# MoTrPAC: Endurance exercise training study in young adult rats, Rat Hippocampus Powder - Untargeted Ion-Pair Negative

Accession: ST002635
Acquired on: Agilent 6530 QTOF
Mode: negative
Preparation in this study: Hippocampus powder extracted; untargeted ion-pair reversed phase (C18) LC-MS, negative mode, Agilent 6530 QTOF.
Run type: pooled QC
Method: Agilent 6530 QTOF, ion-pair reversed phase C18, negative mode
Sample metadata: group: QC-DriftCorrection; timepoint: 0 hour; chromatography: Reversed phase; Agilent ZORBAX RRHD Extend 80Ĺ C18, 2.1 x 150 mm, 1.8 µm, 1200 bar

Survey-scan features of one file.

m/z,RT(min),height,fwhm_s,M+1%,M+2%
503.380,14.49,2.2e3,6,-,-
1050.038,14.49,1.4e3,25,-,-
1038.037,14.49,1.4e3,6,-,-
1192.047,14.49,1.4e3,21,-,-
1072.053,14.49,1.3e3,17,-,-
1078.033,14.49,1.3e3,9,75,-
1150.053,14.49,1.3e3,13,-,-
1132.054,14.49,1.2e3,41,-,-
1068.047,14.49,1.2e3,19,-,-
1129.029,14.49,1.1e3,5,-,-
1058.028,14.49,1.1e3,18,-,-
1166.695,14.49,9.7e2,25,110,-
958.030,14.49,9.6e2,24,-,-
963.030,14.49,8.8e2,12,-,-
994.021,14.49,8.8e2,18,-,-
412.318,14.49,8.4e2,6,-,-
1011.019,14.49,8.1e2,6,-,-
946.035,14.49,7.5e2,7,-,-
967.020,14.49,6.9e2,15,-,-
1134.058,14.50,1.6e3,30,-,-
1138.051,14.50,1.5e3,19,-,-
1198.054,14.50,1.5e3,22,-,-
1119.030,14.50,1.4e3,11,-,-
1184.041,14.50,1.3e3,24,-,-
1044.045,14.50,1.3e3,23,-,-
498.295,14.50,1.2e3,8,-,-
1076.037,14.50,1.2e3,5,-,-
1004.031,14.50,1.0e3,10,-,-
960.039,14.50,1.0e3,11,-,-
1171.045,14.50,9.7e2,10,-,-
1169.036,14.50,9.3e2,15,-,-
1017.025,14.50,9.1e2,4,-,-
1115.037,14.50,8.8e2,11,-,-
900.019,14.50,6.6e2,8,-,-
586.327,14.52,1.6e3,20,-,-
1064.032,14.52,1.3e3,10,-,-
1067.043,14.52,9.0e2,11,-,-
940.033,14.52,8.9e2,15,-,-
1057.021,14.52,7.4e2,7,-,-
1197.719,14.54,3.2e3,8,77,-
1153.690,14.54,2.7e3,8,55,31
1038.025,14.54,1.3e3,18,-,-
1012.039,14.54,1.0e3,15,-,-
1061.035,14.54,9.7e2,12,-,-
401.898,14.54,9.7e2,9,-,-
1023.019,14.54,7.5e2,17,-,-
1109.666,14.55,2.0e3,7,68,-
1070.043,14.55,1.4e3,13,-,-
826.786,14.55,1.2e3,29,-,-
982.021,14.55,1.1e3,23,-,-
1112.039,14.55,1.1e3,24,-,-
1129.043,14.55,1.1e3,11,-,-
996.739,14.55,1.1e3,23,-,-
685.278,14.55,1.1e3,4,-,-
1021.616,14.55,8.0e2,6,-,-
932.021,14.55,7.6e2,11,-,-
1083.033,14.55,7.4e2,7,-,-
1112.643,14.57,3.6e3,9,64,28
886.039,14.57,2.9e3,5,39,-
309.173,14.57,2.6e3,6,-,-
1068.617,14.57,2.4e3,8,51,-
810.599,14.57,2.4e3,27,43,-
632.279,14.57,1.7e3,26,-,-
1178.055,14.57,1.5e3,19,-,-
574.309,14.57,1.4e3,24,-,-
1110.039,14.57,1.4e3,13,-,-
512.309,14.57,1.3e3,36,-,-
911.765,14.57,1.2e3,20,-,-
540.286,14.57,1.1e3,4,-,-
1024.591,14.57,1.1e3,8,-,-
1065.640,14.57,1.0e3,5,71,-
587.326,14.57,9.0e2,11,-,-
1181.042,14.57,8.7e2,13,-,-
986.025,14.57,8.6e2,13,-,-
1045.021,14.57,8.0e2,9,-,-
648.317,14.57,7.6e2,12,-,-
978.031,14.57,7.4e2,10,-,-
1160.043,14.59,1.7e3,12,-,-
1140.039,14.59,1.2e3,12,-,-
1074.032,14.59,1.1e3,16,-,-
788.612,14.59,8.7e2,10,-,-
966.011,14.59,8.1e2,12,-,-
956.011,14.59,7.7e2,20,-,-
1013.014,14.59,7.4e2,10,-,-
481.298,14.60,3.6e3,5,28,-
543.365,14.60,1.4e3,6,-,-
1034.010,14.60,1.2e3,8,-,-
1066.029,14.60,1.1e3,15,-,-
1102.034,14.60,1.1e3,19,-,-
1134.026,14.60,1.1e3,12,80,-
1194.034,14.60,1.1e3,11,-,-
1154.030,14.60,9.0e2,17,77,-
1159.022,14.60,8.0e2,6,-,-
986.010,14.60,8.0e2,10,-,-
998.029,14.60,7.8e2,8,-,-
1075.984,14.62,1.8e3,10,42,-
279.163,14.62,1.8e3,8,-,-
1168.039,14.62,1.1e3,10,-,-
825.556,14.62,1.1e3,5,-,-
231.944,14.62,9.9e2,10,-,-
906.013,14.64,3.3e3,11,-,-
990.989,14.64,3.1e3,11,34,-
227.202,14.64,2.8e3,7,-,-
518.270,14.64,2.2e3,6,-,-
985.236,14.64,2.2e3,9,-,-
754.524,14.64,1.9e3,4,-,-
1160.949,14.64,1.6e3,11,-,-
527.325,14.64,1.6e3,6,-,-
1104.032,14.64,1.5e3,7,-,-
1142.041,14.64,1.1e3,14,-,-
901.261,14.64,1.1e3,9,-,-
1078.017,14.64,9.4e2,8,-,-
1008.016,14.64,9.3e2,9,-,-
773.201,14.64,8.7e2,6,-,-
1162.030,14.64,8.4e2,12,-,-
1080.028,14.64,8.0e2,9,-,-
964.018,14.64,7.6e2,9,-,-
745.470,14.65,3.1e3,5,-,-
393.172,14.65,3.0e3,11,28,-
301.166,14.65,2.4e3,5,-,-
767.445,14.65,2.1e3,7,-,-
1070.216,14.65,2.0e3,6,39,-
573.316,14.65,1.9e3,19,-,-
361.188,14.65,1.7e3,5,-,-
475.174,14.65,1.4e3,9,-,-
1155.188,14.65,1.3e3,8,-,-
515.295,14.65,1.3e3,4,-,-
478.149,14.65,1.2e3,13,-,-
1052.030,14.65,1.1e3,11,-,-
1178.037,14.65,9.6e2,12,-,-
1156.035,14.65,9.6e2,14,-,-
1124.401,14.65,9.4e2,7,-,-
1082.022,14.65,9.3e2,9,-,-
560.152,14.65,9.1e2,8,-,-
1064.460,14.65,8.8e2,7,-,-
728.593,14.65,8.6e2,71,-,-
1006.014,14.65,7.9e2,17,-,-
970.016,14.65,7.4e2,8,-,-
944.016,14.65,7.2e2,8,-,-
1153.028,14.65,6.7e2,14,-,-
815.280,14.67,3.2e3,9,46,25
730.303,14.67,3.0e3,9,52,34
557.429,14.67,2.8e3,7,37,-
506.205,14.67,2.4e3,5,-,-
685.432,14.67,1.9e3,5,-,-
824.558,14.67,1.7e3,6,-,-
554.455,14.67,1.6e3,5,-,-
489.365,14.67,1.6e3,26,-,-
374.164,14.67,1.5e3,8,-,-
491.324,14.67,1.4e3,10,-,-
1174.039,14.67,1.3e3,11,-,-
1182.037,14.67,1.2e3,17,-,-
353.201,14.67,1.1e3,4,-,-
688.225,14.67,1.1e3,5,-,-
497.308,14.67,1.1e3,24,-,-
1086.026,14.67,9.2e2,20,-,-
806.620,14.67,8.5e2,18,-,-
1094.038,14.67,8.2e2,10,-,-
1073.027,14.67,7.2e2,16,-,-
734.413,14.69,3.0e3,6,57,-
900.260,14.69,2.5e3,9,-,-
501.344,14.69,1.9e3,5,-,-
199.170,14.69,1.9e3,3,-,-
880.444,14.69,1.2e3,11,68,-
1088.030,14.69,9.7e2,13,-,-
907.017,14.69,9.5e2,13,-,-
475.335,14.69,9.5e2,10,-,-
1132.030,14.69,9.2e2,9,-,-
908.008,14.69,8.9e2,9,-,-
1148.034,14.69,8.8e2,12,-,-
986.237,14.69,8.7e2,7,-,-
992.014,14.69,8.4e2,8,-,-
1158.041,14.69,8.3e2,10,-,-
924.413,14.69,7.8e2,8,-,-
1127.025,14.69,7.4e2,6,-,-
1139.025,14.69,6.7e2,13,-,-
472.338,14.69,6.7e2,6,-,-
902.426,14.70,1.5e3,7,65,-
787.611,14.70,1.2e3,24,-,-
597.304,14.70,9.6e2,8,-,-
630.298,14.70,7.9e2,6,-,-
1044.024,14.70,7.5e2,11,-,-
1118.030,14.70,7.4e2,7,-,-
1009.385,14.70,7.1e2,7,-,-
607.378,14.70,6.6e2,8,-,-
931.464,14.72,3.6e3,8,51,22
496.313,14.72,3.3e3,11,-,-
728.267,14.72,2.8e3,5,-,-
1038.423,14.72,2.8e3,9,45,-
481.258,14.72,2.6e3,8,-,-
1123.400,14.72,2.0e3,9,-,-
526.316,14.72,1.6e3,6,-,-
725.290,14.72,1.5e3,5,-,-
882.614,14.72,1.4e3,20,-,-
813.243,14.72,1.2e3,6,-,-
1000.024,14.72,9.2e2,9,-,-
390.311,14.72,8.8e2,24,-,-
1129.152,14.74,2.8e3,10,52,-
587.328,14.74,8.3e2,15,-,-
1018.028,14.74,7.0e2,6,-,-
786.270,14.75,3.1e3,7,-,-
914.072,14.75,2.9e3,6,38,-
868.273,14.75,1.6e3,5,-,-
871.245,14.75,1.2e3,5,-,-
485.283,14.75,1.2e3,4,-,-
441.254,14.75,1.2e3,4,-,-
865.296,14.75,1.2e3,4,-,-
1144.026,14.75,1.1e3,9,-,-
529.296,14.75,1.1e3,8,-,-
1138.025,14.75,9.2e2,17,-,-
528.476,14.75,8.7e2,6,-,-
1098.044,14.75,7.5e2,6,-,-
1120.021,14.75,6.6e2,12,-,-
845.183,14.77,2.6e3,6,-,-
1094.633,14.77,2.2e3,6,59,-
930.159,14.77,1.9e3,6,-,-
1137.541,14.77,1.7e3,6,-,-
1159.523,14.77,1.7e3,4,46,-
1091.654,14.77,1.6e3,6,-,-
1015.135,14.77,1.6e3,5,-,-
945.481,14.77,1.4e3,5,47,-
1052.437,14.77,1.3e3,5,-,-
1138.659,14.77,1.2e3,6,75,-
868.567,14.77,8.9e2,11,-,-
1180.033,14.77,8.2e2,9,-,-
1137.415,14.77,8.1e2,7,-,-
1135.683,14.77,7.0e2,6,-,-
730.619,14.79,3.3e3,19,-,-
1003.605,14.79,3.0e3,8,61,-
570.329,14.79,2.7e3,12,-,-
1047.631,14.79,2.2e3,6,57,-
672.252,14.79,1.7e3,5,-,-
725.231,14.79,1.6e3,7,-,-
253.217,14.79,1.6e3,8,-,-
967.462,14.79,1.5e3,6,79,-
1100.110,14.79,1.2e3,8,39,-
829.290,14.79,1.1e3,8,-,-
985.004,14.79,1.1e3,19,-,-
1185.087,14.79,1.1e3,5,-,-
497.314,14.79,1.1e3,11,-,-
810.211,14.79,1.0e3,7,-,-
788.615,14.79,9.9e2,10,56,-
522.303,14.80,2.9e3,9,38,-
830.474,14.80,2.4e3,8,-,-
894.459,14.80,2.0e3,5,53,-
785.491,14.80,1.8e3,8,-,-
393.262,14.80,1.7e3,5,-,-
727.643,14.80,1.6e3,16,-,-
916.441,14.80,1.5e3,4,70,-
595.288,14.80,1.4e3,5,-,-
637.276,14.80,1.4e3,9,-,-
732.622,14.80,1.3e3,15,-,-
1054.635,14.80,1.3e3,4,-,-
786.450,14.80,1.2e3,7,-,-
629.245,14.80,1.1e3,6,-,-
1011.613,14.80,1.1e3,4,-,-
920.531,14.80,1.1e3,5,-,-
659.342,14.80,9.2e2,11,-,-
935.986,14.80,8.5e2,6,-,-
1072.552,14.80,7.2e2,5,-,-
878.532,14.82,3.1e3,6,49,-
966.585,14.82,3.0e3,6,40,-
922.558,14.82,3.0e3,6,74,-
739.447,14.82,2.8e3,6,43,-
779.210,14.82,2.7e3,6,-,-
864.187,14.82,2.3e3,6,-,-
410.236,14.82,2.3e3,5,-,-
616.250,14.82,2.1e3,6,-,-
920.582,14.82,2.1e3,7,-,-
949.166,14.82,1.5e3,5,-,-
881.462,14.82,1.4e3,5,-,-
695.421,14.82,1.3e3,6,-,-
728.646,14.82,1.3e3,8,-,-
738.277,14.82,1.2e3,7,-,-
492.164,14.82,1.2e3,7,-,-
799.275,14.82,9.4e2,5,-,-
883.616,14.82,9.3e2,22,-,-
541.310,14.82,8.9e2,5,-,-
850.469,14.84,3.6e3,5,64,32
407.187,14.84,2.9e3,7,-,-
872.451,14.84,2.3e3,6,-,-
651.378,14.84,2.3e3,8,-,-
494.332,14.84,2.3e3,21,-,-
834.506,14.84,2.2e3,5,-,-
1042.407,14.84,2.0e3,5,-,-
673.355,14.84,1.9e3,5,-,-
822.611,14.84,1.7e3,22,-,-
957.429,14.84,1.7e3,5,-,-
554.300,14.84,1.7e3,23,-,-
892.513,14.84,1.5e3,5,-,-
493.337,14.84,1.4e3,19,-,-
669.297,14.84,1.4e3,6,-,-
714.299,14.84,1.2e3,7,-,-
1034.140,14.84,1.1e3,5,-,-
668.628,14.84,1.0e3,18,-,-
592.395,14.84,1.0e3,5,-,-
489.190,14.84,9.7e2,6,-,-
928.290,14.84,9.7e2,5,-,-
870.459,14.85,8.1e2,10,-,-
59.015,14.87,3.4e3,19,-,-
507.274,14.87,3.3e3,4,-,-
658.418,14.87,3.3e3,5,-,-
835.049,14.87,2.6e3,6,-,-
750.072,14.87,2.5e3,6,-,-
571.289,14.87,2.5e3,8,-,-
826.468,14.87,2.4e3,6,-,-
533.289,14.87,1.8e3,9,-,-
1089.987,14.87,1.5e3,6,-,-
553.334,14.87,1.4e3,4,-,-
721.411,14.87,1.3e3,5,-,-
790.483,14.87,1.3e3,5,-,-
655.303,14.87,9.9e2,7,-,-
809.540,14.90,3.2e3,7,64,-
750.016,14.90,3.1e3,7,-,-
665.046,14.90,2.9e3,7,-,-
494.261,14.90,1.9e3,7,-,-
834.987,14.90,1.8e3,7,-,-
869.458,14.90,1.5e3,7,-,-
1089.907,14.90,1.5e3,7,-,-
731.569,14.90,1.4e3,7,-,-
492.127,14.90,1.3e3,6,-,-
843.250,14.90,1.2e3,6,-,-
581.278,14.92,3.0e3,6,-,-
957.356,14.92,2.1e3,7,-,-
1119.035,14.92,1.4e3,7,-,-
1127.296,14.92,9.9e2,6,-,-
576.334,14.92,6.8e2,6,-,-
872.387,14.94,3.3e3,7,61,-
864.124,14.94,3.3e3,7,58,-
552.234,14.94,3.2e3,4,-,-
949.094,14.94,2.9e3,7,32,-
691.208,14.94,2.7e3,7,-,-
496.277,14.94,2.6e3,7,39,-
892.450,14.94,2.3e3,7,70,-
1092.532,14.94,2.1e3,4,-,-
607.239,14.94,2.0e3,6,-,-
1034.065,14.94,2.0e3,7,-,-
780.158,14.94,1.8e3,7,-,-
1042.330,14.94,1.8e3,7,44,-
711.273,14.94,1.7e3,4,-,-
977.422,14.94,1.6e3,7,-,-
558.256,14.94,1.1e3,7,-,-
787.554,14.94,9.1e2,7,-,-
883.554,14.94,8.2e2,7,-,-
1071.468,14.95,2.9e3,6,54,-
1152.503,14.95,2.3e3,5,-,-
502.250,14.95,1.4e3,7,-,-
303.210,14.95,1.1e3,4,-,-
1156.437,14.95,1.1e3,7,-,-
855.202,14.95,7.1e2,7,-,-
607.271,14.97,2.7e3,9,-,-
1043.532,14.97,2.2e3,10,-,-
628.307,14.97,1.8e3,9,-,-
552.323,14.99,1.2e3,10,-,-
656.267,15.00,2.5e3,4,-,-
840.189,15.00,1.8e3,4,-,-
586.260,15.00,1.8e3,4,-,-
573.308,15.00,1.8e3,7,-,-
1128.587,15.00,1.7e3,4,-,-
502.286,15.00,1.7e3,4,-,-
861.255,15.00,1.7e3,4,-,-
772.301,15.00,1.3e3,8,-,-
628.355,15.00,1.2e3,5,-,-
869.561,15.00,1.1e3,6,-,-
491.325,15.00,9.9e2,8,-,-
741.241,15.00,9.4e2,4,-,-
854.501,15.00,8.7e2,5,-,-
823.615,15.00,8.5e2,7,-,-
585.350,15.00,7.3e2,7,-,-
1148.654,15.02,3.4e3,4,67,-
1030.209,15.02,2.5e3,5,30,-
882.533,15.02,2.1e3,6,-,-
542.303,15.02,1.1e3,4,-,-
621.307,15.02,1.0e3,4,-,-
495.332,15.02,8.0e2,4,-,-
1095.120,15.02,7.8e2,4,-,-
840.482,15.02,7.7e2,4,-,-
401.898,15.02,7.1e2,6,-,-
496.314,15.04,3.0e3,7,-,-
557.292,15.04,2.6e3,5,37,-
59.015,15.04,2.2e3,7,-,-
570.288,15.04,2.1e3,12,-,-
1124.652,15.04,1.8e3,5,59,-
470.262,15.04,1.7e3,7,-,-
540.331,15.04,1.7e3,7,-,-
1052.621,15.04,1.2e3,4,-,-
1140.671,15.04,1.1e3,7,84,-
1019.611,15.04,1.1e3,7,-,-
727.377,15.04,1.1e3,7,-,-
826.787,15.04,1.1e3,7,-,-
766.360,15.04,1.0e3,6,-,-
476.277,15.04,9.8e2,6,-,-
143.991,15.04,8.5e2,6,-,-
594.342,15.04,7.7e2,5,-,-
788.615,15.04,7.5e2,7,-,-
805.628,15.04,6.7e2,6,-,-
660.348,15.05,2.8e3,6,29,-
663.325,15.05,2.2e3,6,42,-
921.231,15.05,2.2e3,5,-,-
679.247,15.05,1.9e3,7,-,-
